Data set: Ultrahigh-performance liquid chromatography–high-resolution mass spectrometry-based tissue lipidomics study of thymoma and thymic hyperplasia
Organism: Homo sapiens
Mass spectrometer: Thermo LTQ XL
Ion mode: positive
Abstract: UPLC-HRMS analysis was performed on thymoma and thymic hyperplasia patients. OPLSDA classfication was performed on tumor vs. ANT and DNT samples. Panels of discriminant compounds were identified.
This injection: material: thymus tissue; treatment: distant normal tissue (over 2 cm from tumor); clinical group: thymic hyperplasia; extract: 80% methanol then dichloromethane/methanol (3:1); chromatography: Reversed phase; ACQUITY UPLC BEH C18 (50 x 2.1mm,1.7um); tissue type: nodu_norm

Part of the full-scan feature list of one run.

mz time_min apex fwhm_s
668.616 14.63 5.0e3 8
406.319 14.63 4.8e3 9
334.112 14.63 4.2e3 8
429.427 14.65 7.3e3 9
712.607 14.65 5.1e3 67
736.608 14.65 4.2e3 21
241.554 14.65 3.3e3 6
677.691 14.67 2.3e4 8
767.657 14.67 1.7e4 42
654.616 14.67 1.6e4 6
758.605 14.67 1.6e4 7
1015.973 14.67 7.9e3 6
238.095 14.67 7.6e3 28
550.627 14.67 5.9e3 17
139.058 14.67 5.6e3 29
808.619 14.67 5.5e3 8
1037.957 14.67 5.5e3 5
537.534 14.67 5.5e3 14
724.608 14.67 4.5e3 30
486.471 14.67 4.2e3 9
659.769 14.67 4.1e3 15
910.718 14.67 4.1e3 12
406.343 14.67 4.0e3 6
198.131 14.68 1.5e4 8
250.956 14.68 1.3e4 46
854.698 14.68 9.0e3 17
522.560 14.68 6.6e3 16
997.310 14.68 4.4e3 14
811.685 14.68 3.4e3 24
580.601 14.70 1.1e4 8
798.681 14.70 1.1e4 7
384.371 14.70 9.6e3 27
822.680 14.70 9.0e3 43
160.181 14.70 7.1e3 42
523.599 14.70 5.5e3 40
1136.799 14.70 5.0e3 6
1068.775 14.70 4.7e3 37
172.153 14.70 4.7e3 42
809.670 14.70 3.9e3 11
615.743 14.70 3.6e3 13
618.374 14.70 3.4e3 6
1003.867 14.70 3.3e3 11
628.599 14.71 3.5e4 8
989.957 14.71 2.5e4 8
384.376 14.71 9.1e3 8
644.573 14.71 6.5e3 6
794.649 14.71 6.1e3 41
665.665 14.71 5.8e3 7
854.710 14.71 5.7e3 14
815.605 14.71 5.0e3 15
880.723 14.71 3.8e3 8
710.592 14.71 3.7e3 17
810.638 14.71 3.5e3 7
1011.937 14.73 1.2e4 7
996.309 14.73 4.9e3 14
679.599 14.73 4.8e3 19
821.705 14.73 4.7e3 9
707.738 14.73 4.2e3 6
330.264 14.73 4.0e3 45
187.047 14.73 3.7e3 10
780.634 14.75 3.9e4 43
606.635 14.75 7.0e3 8
799.999 14.75 6.6e3 88
786.599 14.75 6.6e3 42
849.699 14.75 4.6e3 64
115.086 14.75 4.5e3 21
145.017 14.75 4.4e3 6
718.536 14.75 3.4e3 8
755.622 14.76 6.9e3 32
764.573 14.76 6.1e3 34
338.319 14.76 4.5e3 10
736.542 14.76 4.2e3 36
384.388 14.76 3.8e3 10
708.511 14.78 5.1e4 56
205.075 14.78 2.3e4 57
200.001 14.78 1.1e4 27
820.664 14.78 6.3e3 38
803.702 14.78 4.5e3 9
684.202 14.78 4.0e3 24
814.618 14.78 3.4e3 7
664.456 14.79 9.9e3 17
951.725 14.79 6.2e3 39
1054.952 14.79 6.1e3 13
209.154 14.79 5.6e3 34
739.591 14.79 5.4e3 38
450.318 14.79 5.4e3 18
684.613 14.79 5.3e3 23
429.372 14.79 5.0e3 15
171.067 14.79 4.4e3 57
774.277 14.79 4.1e3 15
280.264 14.79 4.1e3 21
841.714 14.81 9.0e3 10
794.699 14.81 5.3e3 11
1048.799 14.81 4.4e3 12
384.324 14.83 1.2e4 5
1046.792 14.83 1.0e4 33
599.579 14.83 6.3e3 44
710.517 14.83 6.0e3 59
384.316 14.83 5.6e3 11
935.734 14.83 5.5e3 24
331.340 14.83 5.3e3 8
161.071 14.83 5.0e3 45
768.634 14.83 4.7e3 63
429.377 14.83 4.5e3 11
256.176 14.83 4.2e3 12
296.259 14.83 4.1e3 14
910.716 14.83 3.8e3 7
573.444 14.83 3.7e3 4
229.199 14.83 3.4e3 10
644.594 14.84 2.8e4 7
604.601 14.84 1.0e4 7
738.587 14.84 9.6e3 42
1005.952 14.84 5.4e3 6
721.644 14.86 2.7e4 42
764.638 14.86 2.0e4 39
837.680 14.86 2.0e4 9
663.453 14.86 1.7e4 29
656.581 14.86 1.6e4 61
667.670 14.86 1.3e4 8
338.329 14.86 1.2e4 5
605.605 14.86 6.6e3 6
1027.933 14.86 6.4e3 7
273.494 14.86 6.4e3 41
660.568 14.86 5.3e3 5
445.402 14.86 4.9e3 4
816.731 14.86 4.5e3 7
618.352 14.86 4.3e3 18
770.650 14.86 3.9e3 42
920.754 14.87 1.8e4 43
710.629 14.87 8.7e3 6
1053.950 14.87 8.0e3 9
739.626 14.87 6.5e3 69
851.715 14.87 5.7e3 30
434.359 14.87 4.0e3 13
682.597 14.89 3.3e4 7
670.610 14.89 3.1e4 12
693.685 14.89 1.5e4 14
815.734 14.89 1.1e4 9
782.650 14.89 9.4e3 22
790.558 14.89 9.0e3 49
885.660 14.89 7.3e3 12
424.301 14.89 7.1e3 41
815.662 14.89 6.4e3 6
774.268 14.89 4.8e3 13
907.698 14.89 4.5e3 27
736.645 14.89 4.2e3 6
384.316 14.89 4.0e3 22
962.765 14.89 3.9e3 23
151.061 14.91 1.3e4 16
630.617 14.91 1.0e4 12
1031.970 14.91 8.2e3 4
928.758 14.91 7.2e3 43
781.673 14.91 6.9e3 50
941.683 14.91 5.8e3 9
616.076 14.91 5.5e3 9
899.652 14.91 4.5e3 11
894.694 14.91 4.1e3 11
927.728 14.91 3.7e3 28
708.612 14.92 1.7e4 10
158.117 14.92 5.9e3 14
712.571 14.92 5.0e3 30
952.727 14.92 4.0e3 15
523.599 14.92 3.9e3 5
453.387 14.92 3.6e3 7
832.702 14.92 3.5e3 7
384.336 14.94 2.6e4 30
429.396 14.94 9.6e3 7
876.728 14.94 7.9e3 35
925.709 14.94 7.8e3 29
429.387 14.94 6.0e3 8
174.128 14.94 5.9e3 53
796.665 14.94 5.1e3 37
328.285 14.94 4.0e3 17
387.357 14.94 4.0e3 11
800.623 14.94 3.9e3 15
568.566 14.94 3.4e3 20
964.899 14.95 3.5e4 9
198.127 14.95 1.5e4 19
738.623 14.95 1.2e4 60
765.641 14.95 8.6e3 55
213.005 14.95 8.3e3 11
806.685 14.95 7.2e3 47
755.656 14.95 6.1e3 28
174.113 14.95 4.5e3 19
734.628 14.95 4.0e3 11
972.785 14.95 3.9e3 20
737.645 14.95 3.5e3 10
870.693 14.95 3.4e3 6
315.484 14.95 3.3e3 11
384.365 14.97 1.7e4 17
772.272 14.97 9.7e3 17
565.566 14.97 8.0e3 22
223.149 14.97 6.9e3 84
754.655 14.97 6.4e3 54
301.126 14.97 3.7e3 17
906.257 14.99 3.1e4 7
909.255 14.99 9.3e3 9
929.763 14.99 5.8e3 21
791.561 14.99 5.7e3 54
132.065 14.99 4.3e3 21
824.696 14.99 4.2e3 21
812.696 15.00 2.4e4 6
200.002 15.00 9.3e3 11
383.335 15.00 6.9e3 45
241.546 15.00 4.6e3 18
684.648 15.00 3.8e3 6
267.983 15.00 3.8e3 28
294.982 15.00 3.6e3 9
910.748 15.00 3.6e3 9
113.071 15.00 3.4e3 11
620.556 15.00 3.4e3 10
198.048 15.00 3.3e3 18
780.670 15.02 1.4e4 43
802.630 15.02 7.7e3 13
665.691 15.02 7.7e3 5
834.679 15.02 6.9e3 17
923.773 15.02 6.9e3 51
334.112 15.02 4.7e3 16
160.097 15.02 3.8e3 9
645.094 15.02 3.5e3 11
144.065 15.03 7.5e3 27
848.696 15.03 7.0e3 48
146.081 15.03 7.0e3 50
1003.976 15.03 5.0e3 5
870.570 15.03 4.8e3 15
781.684 15.03 4.5e3 9
429.393 15.05 8.8e3 23
950.800 15.05 6.1e3 67
769.675 15.05 4.9e3 21
384.337 15.06 2.6e4 10
794.685 15.06 1.6e4 35
229.199 15.06 4.1e3 37
601.066 15.06 4.1e3 11
721.557 15.06 4.0e3 15
618.359 15.06 3.8e3 10
200.004 15.08 9.3e3 7
726.623 15.08 6.6e3 58
800.001 15.08 5.1e3 21
966.184 15.08 5.1e3 10
111.055 15.08 4.6e3 22
953.740 15.08 4.3e3 13
650.645 15.08 4.0e3 9
757.595 15.08 4.0e3 14
387.358 15.08 3.6e3 7
817.715 15.10 2.1e4 7
385.359 15.10 8.2e3 31
624.628 15.10 8.0e3 38
945.757 15.10 7.5e3 16
573.445 15.10 4.5e3 29
917.722 15.10 4.1e3 15
896.755 15.10 3.5e3 15
1070.332 15.10 3.4e3 8
830.698 15.10 3.3e3 8
115.086 15.10 3.3e3 6
948.785 15.11 1.3e4 48
141.113 15.11 7.6e3 118
894.738 15.11 6.1e3 40
1072.326 15.11 5.6e3 7
696.613 15.11 5.2e3 13
618.616 15.11 4.2e3 7
630.753 15.11 3.6e3 8
241.548 15.11 3.5e3 10
198.045 15.11 3.5e3 8
151.096 15.11 3.3e3 8
598.576 15.13 1.6e4 39
912.763 15.13 1.1e4 31
902.743 15.13 1.0e4 50
850.712 15.13 7.0e3 55
946.788 15.13 6.7e3 16
486.470 15.13 5.8e3 17
640.587 15.13 3.9e3 11
697.617 15.13 3.9e3 8
941.683 15.13 3.8e3 17
315.491 15.13 3.7e3 9
146.117 15.13 3.6e3 19
187.047 15.13 3.5e3 15
658.610 15.15 8.2e3 7
877.730 15.15 5.7e3 45
393.290 15.15 5.1e3 46
953.719 15.15 4.0e3 7
784.665 15.15 3.8e3 11
194.117 15.15 3.8e3 23
112.050 15.15 3.7e3 7
453.388 15.15 3.6e3 8
778.666 15.15 3.6e3 10
824.696 15.15 3.5e3 4
829.714 15.16 1.1e4 12
768.671 15.16 9.6e3 17
338.322 15.16 4.1e3 24
745.596 15.16 3.9e3 18
625.632 15.16 3.8e3 21
620.559 15.16 3.6e3 7
384.336 15.18 2.7e4 37
946.769 15.18 1.5e4 47
922.770 15.18 1.5e4 42
918.739 15.18 1.4e4 49
384.331 15.18 1.1e4 6
429.393 15.18 8.9e3 12
860.732 15.18 8.8e3 32
923.694 15.18 7.6e3 47
912.732 15.18 7.3e3 43
166.086 15.18 6.9e3 31
927.704 15.18 6.0e3 44
662.643 15.18 5.8e3 8
880.715 15.18 5.0e3 12
331.340 15.18 4.9e3 19
406.318 15.18 4.8e3 25
145.017 15.18 4.6e3 24
892.723 15.18 4.3e3 23
355.368 15.18 4.1e3 11
114.055 15.18 3.6e3 6
113.070 15.18 3.5e3 6
178.159 15.18 3.5e3 19
939.672 15.18 3.5e3 13
312.362 15.18 3.5e3 13
907.778 15.19 1.9e4 40
227.164 15.19 1.1e4 155
427.389 15.19 1.1e4 48
444.423 15.19 3.8e3 7
770.648 15.19 3.6e3 20
384.363 15.21 1.5e4 14
903.746 15.21 8.7e3 35
808.702 15.21 5.8e3 58
384.316 15.21 5.5e3 12
171.067 15.21 4.4e3 14
668.619 15.21 3.8e3 5
294.983 15.21 3.8e3 6
689.568 15.21 3.8e3 19
795.688 15.23 8.2e3 20
596.596 15.23 8.1e3 27
820.701 15.23 7.6e3 34
976.816 15.23 3.8e3 17
473.394 15.23 3.8e3 33
647.557 15.24 1.7e4 44
911.731 15.24 1.2e4 35
812.653 15.24 7.5e3 16
429.423 15.24 7.2e3 12
339.336 15.24 5.5e3 9
741.643 15.24 4.9e3 37
1030.898 15.24 4.8e3 38
966.195 15.24 4.8e3 6
660.664 15.24 4.7e3 7
1071.328 15.24 4.6e3 15
295.004 15.24 3.9e3 25
836.697 15.24 3.9e3 22
823.720 15.24 3.8e3 15
178.037 15.24 3.7e3 13
426.321 15.24 3.6e3 9
670.633 15.24 3.4e3 12
315.495 15.24 3.4e3 6
642.602 15.26 3.2e4 40
906.775 15.26 2.9e4 49
434.323 15.26 1.1e4 145
879.747 15.26 1.0e4 34
663.531 15.26 8.0e3 13
936.732 15.26 7.6e3 16
385.340 15.26 6.2e3 14
384.308 15.26 5.8e3 26
940.794 15.26 5.8e3 30
450.318 15.26 5.6e3 24
136.061 15.26 4.9e3 35
852.727 15.26 4.0e3 11
896.710 15.26 3.9e3 12
174.112 15.26 3.9e3 11
188.128 15.26 3.4e3 16
608.632 15.27 1.3e4 8
944.753 15.27 1.0e4 39
685.616 15.27 9.6e3 20
1017.987 15.27 8.0e3 8
338.335 15.27 7.8e3 12
628.550 15.27 6.7e3 16
799.642 15.27 5.3e3 27
856.713 15.27 4.8e3 12
1039.972 15.27 4.4e3 10
645.428 15.27 4.4e3 7
460.268 15.27 4.0e3 24
115.086 15.27 3.5e3 9
679.706 15.29 1.9e4 7
198.128 15.29 1.5e4 10
891.705 15.29 5.2e3 19
949.708 15.29 3.6e3 6
279.094 15.29 3.5e3 9
841.689 15.29 3.3e3 6
886.748 15.31 1.5e4 22
656.631 15.31 1.3e4 8
942.815 15.31 5.4e3 8
161.071 15.31 5.2e3 42
782.685 15.31 4.8e3 27
797.627 15.31 4.3e3 23
401.373 15.31 3.4e3 24
745.596 15.31 3.4e3 6
941.795 15.31 3.3e3 10
846.291 15.32 2.1e4 15
684.612 15.32 2.1e4 33
736.643 15.32 1.4e4 11
910.716 15.32 1.0e4 30
199.998 15.32 1.0e4 6
949.788 15.32 9.0e3 51
710.627 15.32 8.3e3 16
601.068 15.32 3.3e3 8
